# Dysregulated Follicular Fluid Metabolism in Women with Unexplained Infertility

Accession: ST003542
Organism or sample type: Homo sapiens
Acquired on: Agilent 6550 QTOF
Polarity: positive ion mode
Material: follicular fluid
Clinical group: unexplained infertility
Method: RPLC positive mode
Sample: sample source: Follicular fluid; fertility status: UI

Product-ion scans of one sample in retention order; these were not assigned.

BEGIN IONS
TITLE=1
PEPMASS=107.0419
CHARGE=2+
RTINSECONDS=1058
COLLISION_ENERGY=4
108.0786 100
108.0656 45
107.0484 61
END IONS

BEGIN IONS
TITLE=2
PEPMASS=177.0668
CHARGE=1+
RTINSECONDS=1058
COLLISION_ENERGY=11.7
177.0638 6
121.0214 54
119.0259 100
103.0114 4
102.0101 9
101.0162 49
END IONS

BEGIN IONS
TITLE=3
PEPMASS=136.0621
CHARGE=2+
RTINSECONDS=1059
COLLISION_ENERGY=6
138.0541 30
138.0260 8
136.0587 100
121.0393 5
119.0501 10
119.0256 97
118.9867 18
118.0540 17
117.9568 29
105.0265 15
101.0161 17
END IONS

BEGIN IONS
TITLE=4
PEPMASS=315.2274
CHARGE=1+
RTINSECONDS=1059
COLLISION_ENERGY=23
315.2273 18
297.2143 15
279.2065 5
258.9658 6
257.9674 5
256.9682 16
240.9522 12
239.9570 22
238.9575 49
218.9313 10
200.9259 13
199.9249 8
198.9266 100
183.1128 6
180.9194 5
173.1294 11
159.1150 6
153.8825 6
123.0778 15
121.0989 16
110.0664 7
109.0629 82
END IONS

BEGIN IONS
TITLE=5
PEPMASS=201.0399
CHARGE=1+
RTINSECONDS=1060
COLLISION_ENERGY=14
162.0482 20
158.9702 30
143.9926 28
143.0416 46
142.9973 69
141.0457 26
127.0227 22
126.9959 31
125.9671 18
124.0198 27
119.0252 18
115.9823 36
114.9818 100
113.9603 24
112.9681 18
112.0737 18
111.9591 32
109.0449 24
104.9984 17
104.0062 26
102.0880 23
102.0103 21
END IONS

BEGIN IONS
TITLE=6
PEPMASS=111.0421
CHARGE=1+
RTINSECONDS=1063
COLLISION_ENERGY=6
111.0773 17
111.0419 100
110.0623 1
END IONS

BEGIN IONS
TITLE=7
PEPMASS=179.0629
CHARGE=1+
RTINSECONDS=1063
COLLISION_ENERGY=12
179.0618 4
162.0496 9
122.0168 7
121.0219 100
103.0118 10
101.0163 5
END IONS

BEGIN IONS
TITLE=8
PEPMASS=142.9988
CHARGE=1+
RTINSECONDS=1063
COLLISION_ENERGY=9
128.0596 37
111.0400 25
103.9534 100
102.9540 19
102.0438 36
END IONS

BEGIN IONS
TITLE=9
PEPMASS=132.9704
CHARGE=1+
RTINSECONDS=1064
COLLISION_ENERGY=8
132.9717 57
120.0834 11
119.0326 11
115.9745 27
115.0470 100
114.9939 26
114.0138 11
113.9626 42
105.0673 7
105.0301 41
100.9523 86
END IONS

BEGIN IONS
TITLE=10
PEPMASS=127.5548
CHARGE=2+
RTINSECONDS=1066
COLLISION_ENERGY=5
130.1585 19
130.0850 31
130.0476 32
129.0987 38
129.0637 56
111.0406 100
110.0296 33
107.0415 36
101.1070 10
END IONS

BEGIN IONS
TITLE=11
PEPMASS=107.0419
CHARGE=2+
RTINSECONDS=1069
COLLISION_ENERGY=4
111.0436 100
109.0546 68
END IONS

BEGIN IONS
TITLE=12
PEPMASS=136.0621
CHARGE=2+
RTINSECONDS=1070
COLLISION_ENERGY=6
138.0521 57
138.0229 13
136.0592 100
120.0528 6
120.0299 12
119.0274 85
118.0435 35
117.0443 26
116.9608 25
109.0739 14
109.0489 12
108.0511 24
107.0418 55
END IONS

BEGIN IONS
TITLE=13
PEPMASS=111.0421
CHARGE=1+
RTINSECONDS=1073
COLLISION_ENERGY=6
111.0777 8
111.0417 100
110.0592 2
END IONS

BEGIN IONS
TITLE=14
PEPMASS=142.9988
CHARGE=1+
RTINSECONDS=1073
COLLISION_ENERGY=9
143.0006 48
128.0736 15
128.0581 74
113.0602 25
111.0405 99
103.9530 53
102.9505 47
100.0208 100
END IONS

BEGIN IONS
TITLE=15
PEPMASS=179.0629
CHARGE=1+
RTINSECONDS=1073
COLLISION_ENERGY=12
179.0634 10
162.0494 11
161.0496 7
121.0220 100
103.0117 9
END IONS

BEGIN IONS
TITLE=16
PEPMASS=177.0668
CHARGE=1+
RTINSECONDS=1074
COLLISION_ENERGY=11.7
141.0461 4
121.0215 38
120.0249 6
119.9883 4
119.8924 5
119.0259 100
117.9867 4
107.0408 10
103.0111 6
102.0106 8
101.0160 33
END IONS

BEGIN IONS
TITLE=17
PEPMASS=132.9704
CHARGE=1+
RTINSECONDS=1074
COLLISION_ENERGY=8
132.9687 72
116.9912 36
107.0820 48
107.0470 30
105.0679 100
END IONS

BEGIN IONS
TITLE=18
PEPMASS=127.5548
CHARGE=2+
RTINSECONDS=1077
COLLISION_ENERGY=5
130.1579 64
130.1196 42
129.1004 100
113.9627 21
112.0957 48
111.5323 6
111.0093 24
109.0600 14
107.0403 57
101.0195 12
100.0772 45
100.0368 59
END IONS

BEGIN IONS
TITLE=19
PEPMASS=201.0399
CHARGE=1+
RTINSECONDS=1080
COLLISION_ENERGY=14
162.0450 11
161.0184 12
160.0518 12
159.9642 18
158.9716 31
152.1118 11
143.9947 24
143.0390 16
142.9987 57
142.9732 30
141.9821 7
136.9890 13
125.0218 10
123.0051 15
118.9904 7
115.9771 40
114.9819 100
112.9646 13
110.0576 10
108.0403 10
103.0070 11
100.0720 7
END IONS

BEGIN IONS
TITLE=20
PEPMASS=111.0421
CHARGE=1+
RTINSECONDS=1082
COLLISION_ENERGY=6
111.0781 3
111.0419 100
110.0755 2
110.0569 3
END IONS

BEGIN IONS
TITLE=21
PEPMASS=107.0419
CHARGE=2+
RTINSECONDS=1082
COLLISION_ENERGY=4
109.0453 100
END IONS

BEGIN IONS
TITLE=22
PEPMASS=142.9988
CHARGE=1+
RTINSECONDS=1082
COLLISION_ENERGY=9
131.9626 100
118.0351 44
115.0848 55
114.0622 43
103.9529 56
103.0305 56
END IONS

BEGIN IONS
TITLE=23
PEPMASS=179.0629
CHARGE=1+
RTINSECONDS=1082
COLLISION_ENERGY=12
162.0473 10
123.0187 7
121.0214 100
119.0264 6
104.0067 14
103.0115 8
END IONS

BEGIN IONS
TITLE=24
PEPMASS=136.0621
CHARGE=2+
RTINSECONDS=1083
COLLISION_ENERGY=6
138.0536 23
136.0593 100
122.0683 29
119.0270 20
110.0586 3
109.0499 3
101.0161 16
END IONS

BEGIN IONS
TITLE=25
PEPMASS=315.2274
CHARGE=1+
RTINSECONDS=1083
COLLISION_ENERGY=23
315.2264 11
256.9682 8
256.2586 9
238.9583 31
238.9131 4
200.9218 5
199.9295 7
198.9273 70
191.1398 6
189.1199 4
163.1421 4
159.1142 10
147.1128 12
145.0987 8
139.9978 6
121.0986 5
119.0824 9
110.1060 5
110.0660 6
109.0627 100
107.0835 7
102.0901 4
END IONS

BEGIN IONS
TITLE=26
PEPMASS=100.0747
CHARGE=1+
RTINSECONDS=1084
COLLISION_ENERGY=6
100.0806 100
100.0506 27
100.0350 30
END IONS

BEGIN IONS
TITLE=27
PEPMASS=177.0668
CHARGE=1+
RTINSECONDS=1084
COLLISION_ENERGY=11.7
159.0356 4
121.0216 35
120.0293 4
119.0258 100
114.9835 4
107.0408 7
103.0112 5
101.0160 38
END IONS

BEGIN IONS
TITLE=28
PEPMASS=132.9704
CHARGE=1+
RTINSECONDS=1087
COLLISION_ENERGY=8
115.9632 41
106.0836 100
106.0478 50
105.0708 15
104.0560 47
103.0505 20
END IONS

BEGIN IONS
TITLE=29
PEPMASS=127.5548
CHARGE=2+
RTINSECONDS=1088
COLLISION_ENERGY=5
139.0565 58
130.1568 33
129.0882 31
111.0363 45
107.0434 36
105.0030 17
100.0460 100
END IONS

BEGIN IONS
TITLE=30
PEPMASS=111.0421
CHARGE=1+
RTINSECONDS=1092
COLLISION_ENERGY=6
111.0780 17
111.0416 100
110.0586 2
110.0184 1
END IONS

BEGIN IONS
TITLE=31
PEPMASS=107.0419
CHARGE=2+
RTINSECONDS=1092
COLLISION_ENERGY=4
108.0786 62
108.0658 100
107.0687 27
107.0470 11
END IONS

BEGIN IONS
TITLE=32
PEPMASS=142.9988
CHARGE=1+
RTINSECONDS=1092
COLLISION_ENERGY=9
115.0799 100
107.0838 46
102.0514 41
100.9531 60
END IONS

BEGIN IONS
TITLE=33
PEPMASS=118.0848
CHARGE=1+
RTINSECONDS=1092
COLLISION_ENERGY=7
118.0845 100
101.0161 2
END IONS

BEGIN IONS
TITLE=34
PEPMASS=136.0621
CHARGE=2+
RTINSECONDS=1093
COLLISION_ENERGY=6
139.0365 3
138.0508 11
136.0589 100
120.9508 27
120.0451 27
119.0266 58
107.0499 14
101.0227 18
END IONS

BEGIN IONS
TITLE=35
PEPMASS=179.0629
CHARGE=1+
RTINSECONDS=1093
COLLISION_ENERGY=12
179.0666 6
162.0468 7
123.0188 6
122.0170 7
121.0213 100
104.0058 7
103.0109 8
END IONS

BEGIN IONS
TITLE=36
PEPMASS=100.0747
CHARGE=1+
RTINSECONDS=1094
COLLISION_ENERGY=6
100.2475 8
100.0805 100
100.0381 57
END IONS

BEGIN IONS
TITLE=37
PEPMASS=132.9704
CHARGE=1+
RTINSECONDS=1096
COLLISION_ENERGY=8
130.0639 66
116.0462 57
114.0473 100
113.9618 75
105.0673 70
END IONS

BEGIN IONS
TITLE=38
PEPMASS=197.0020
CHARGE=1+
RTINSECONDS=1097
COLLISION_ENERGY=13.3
181.0591 14
168.0733 22
157.0697 12
154.9861 19
141.9801 18
140.9587 45
140.0518 50
139.9841 31
138.9874 100
138.9612 43
137.0910 16
126.0872 18
119.9801 16
119.9471 14
119.8888 19
116.9963 28
115.0041 19
114.9827 32
114.9454 19
113.9616 18
109.0984 18
109.0611 17
END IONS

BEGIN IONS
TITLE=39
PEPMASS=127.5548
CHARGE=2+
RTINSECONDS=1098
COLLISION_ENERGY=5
130.1552 98
130.1043 20
127.5578 20
112.0955 76
100.9930 100
100.0932 69
100.0564 76
END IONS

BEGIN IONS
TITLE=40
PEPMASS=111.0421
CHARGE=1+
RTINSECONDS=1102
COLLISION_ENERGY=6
111.0784 15
111.0419 100
110.0540 1
END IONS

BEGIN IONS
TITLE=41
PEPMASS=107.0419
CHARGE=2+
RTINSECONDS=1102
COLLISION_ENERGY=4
109.3765 14
109.0689 33
108.9477 100
END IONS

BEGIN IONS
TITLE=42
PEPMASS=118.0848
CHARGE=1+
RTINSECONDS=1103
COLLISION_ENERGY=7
118.0847 100
102.0514 3
END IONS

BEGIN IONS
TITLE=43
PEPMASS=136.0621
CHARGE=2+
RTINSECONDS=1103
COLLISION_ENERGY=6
138.0511 48
136.0592 100
119.0290 34
118.0270 7
117.9861 23
116.9938 34
107.1047 4
107.0831 40
107.0398 28
END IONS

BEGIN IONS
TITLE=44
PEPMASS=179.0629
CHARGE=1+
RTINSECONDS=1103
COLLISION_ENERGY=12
162.0504 6
139.0322 4
123.0175 8
121.0216 100
103.0111 15
END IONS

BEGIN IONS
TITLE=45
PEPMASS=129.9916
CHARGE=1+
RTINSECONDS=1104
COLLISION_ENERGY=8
129.9924 81
113.9581 24
112.9642 100
111.0434 14
101.0686 21
END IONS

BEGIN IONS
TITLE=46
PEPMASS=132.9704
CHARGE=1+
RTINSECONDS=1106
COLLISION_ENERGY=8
132.9709 100
115.9557 17
115.0313 44
115.0051 29
113.9732 7
113.9618 27
102.9045 32
END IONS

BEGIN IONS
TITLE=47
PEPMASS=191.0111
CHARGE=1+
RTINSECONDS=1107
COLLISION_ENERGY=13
164.0684 6
149.9378 11
149.0142 7
148.9418 17
146.0235 21
144.0609 10
142.0384 12
134.0580 8
133.9731 6
133.9247 9
132.9699 100
131.9288 7
128.9975 8
121.0201 7
115.0315 9
113.9367 11
109.0271 10
108.9853 6
104.0381 6
104.0173 12
103.0319 8
102.0116 7
END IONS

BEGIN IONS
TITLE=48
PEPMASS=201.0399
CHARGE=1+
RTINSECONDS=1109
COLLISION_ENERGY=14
182.0406 14
157.0960 9
157.0130 18
155.0811 11
145.0838 23
145.0066 19
144.0011 44
143.0419 8
143.0252 12
142.9982 100
142.0511 18
141.9553 23
141.0462 11
140.9793 10
118.9871 9
117.9897 14
115.9780 21
114.9822 67
112.9641 26
103.0140 17
102.9934 15
102.0126 18
END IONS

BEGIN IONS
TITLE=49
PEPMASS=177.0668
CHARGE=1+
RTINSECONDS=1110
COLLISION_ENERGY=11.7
177.0663 7
142.0412 5
121.0218 54
120.0247 5
119.9850 6
119.0259 100
117.9876 8
107.0415 10
103.0106 4
102.0104 15
101.0159 35
END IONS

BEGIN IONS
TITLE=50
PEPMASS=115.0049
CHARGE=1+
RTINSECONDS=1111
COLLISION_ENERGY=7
115.0832 18
115.0498 83
115.0051 19
114.9641 66
114.1106 22
114.0884 36
114.0622 32
113.9619 100
END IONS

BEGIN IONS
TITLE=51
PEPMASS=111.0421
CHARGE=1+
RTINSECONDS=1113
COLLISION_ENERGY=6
111.0788 9
111.0417 100
END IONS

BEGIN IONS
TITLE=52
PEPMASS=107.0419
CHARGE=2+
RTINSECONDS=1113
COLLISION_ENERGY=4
108.0779 58
108.0519 39
107.0578 100
106.0844 14
END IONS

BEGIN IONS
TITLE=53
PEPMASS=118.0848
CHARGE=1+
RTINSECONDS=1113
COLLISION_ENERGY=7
118.0842 100
102.0096 2
END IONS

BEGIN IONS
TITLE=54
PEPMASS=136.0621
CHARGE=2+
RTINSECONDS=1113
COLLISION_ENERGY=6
138.0508 15
119.0269 56
118.0245 31
117.0379 17
115.0504 100
107.0438 74
101.0161 16
END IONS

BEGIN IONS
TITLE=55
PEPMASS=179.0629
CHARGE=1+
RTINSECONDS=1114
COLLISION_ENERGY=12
162.0473 13
121.0215 100
120.0303 5
104.0065 8
103.0116 9
102.0099 9
END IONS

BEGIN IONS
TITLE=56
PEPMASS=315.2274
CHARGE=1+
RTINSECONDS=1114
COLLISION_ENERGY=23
315.2281 17
257.9642 6
256.9679 10
255.2024 6
239.9594 4
238.9559 29
218.9328 7
205.0793 5
200.9179 8
198.9953 5
198.9269 39
195.1098 6
189.1571 5
189.1229 7
175.1434 7
161.1291 6
147.1117 12
123.0786 12
121.0974 9
110.0660 7
109.0977 5
109.0631 100
END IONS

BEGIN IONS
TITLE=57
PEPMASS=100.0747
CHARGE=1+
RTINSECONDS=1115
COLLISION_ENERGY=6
100.0816 94
100.0381 100
END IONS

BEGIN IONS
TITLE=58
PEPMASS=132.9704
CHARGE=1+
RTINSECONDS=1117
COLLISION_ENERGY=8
132.9708 100
119.0325 78
115.0017 59
111.0033 74
106.0705 76
END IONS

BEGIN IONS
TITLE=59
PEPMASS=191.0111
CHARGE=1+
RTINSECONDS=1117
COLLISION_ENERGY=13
173.0898 14
149.9419 30
148.9414 23
146.0991 11
145.0121 14
142.0405 11
135.1130 9
135.0774 14
134.0131 11
133.0425 37
132.9700 100
131.9284 20
129.9901 8
116.9933 21
105.0680 19
105.0264 35
104.0168 10
103.0283 15
101.0196 12
101.0126 11
100.9534 8
100.0352 22
END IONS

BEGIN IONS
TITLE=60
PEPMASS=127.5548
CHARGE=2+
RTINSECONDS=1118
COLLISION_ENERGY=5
130.1829 7
130.1581 100
130.0797 12
129.9919 9
129.0657 43
111.0400 55
100.0733 32
END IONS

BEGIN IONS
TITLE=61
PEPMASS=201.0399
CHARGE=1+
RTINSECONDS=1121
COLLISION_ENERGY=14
181.9930 9
173.0431 11
161.0321 10
156.1193 10
154.0474 8
145.0194 11
144.0500 15
144.0040 9
143.9350 12
142.9982 100
142.9768 13
127.0205 11
125.9797 16
118.9927 14
115.9810 23
114.9809 72
113.9842 15
112.9674 18
109.0637 14
102.9935 16
102.0871 18
101.9491 18
END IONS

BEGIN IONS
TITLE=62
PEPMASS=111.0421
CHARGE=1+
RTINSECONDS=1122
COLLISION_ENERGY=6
111.0794 12
111.0422 100
END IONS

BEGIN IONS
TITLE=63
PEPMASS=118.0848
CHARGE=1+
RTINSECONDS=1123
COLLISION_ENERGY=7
118.0842 100
118.0617 4
118.0422 1
END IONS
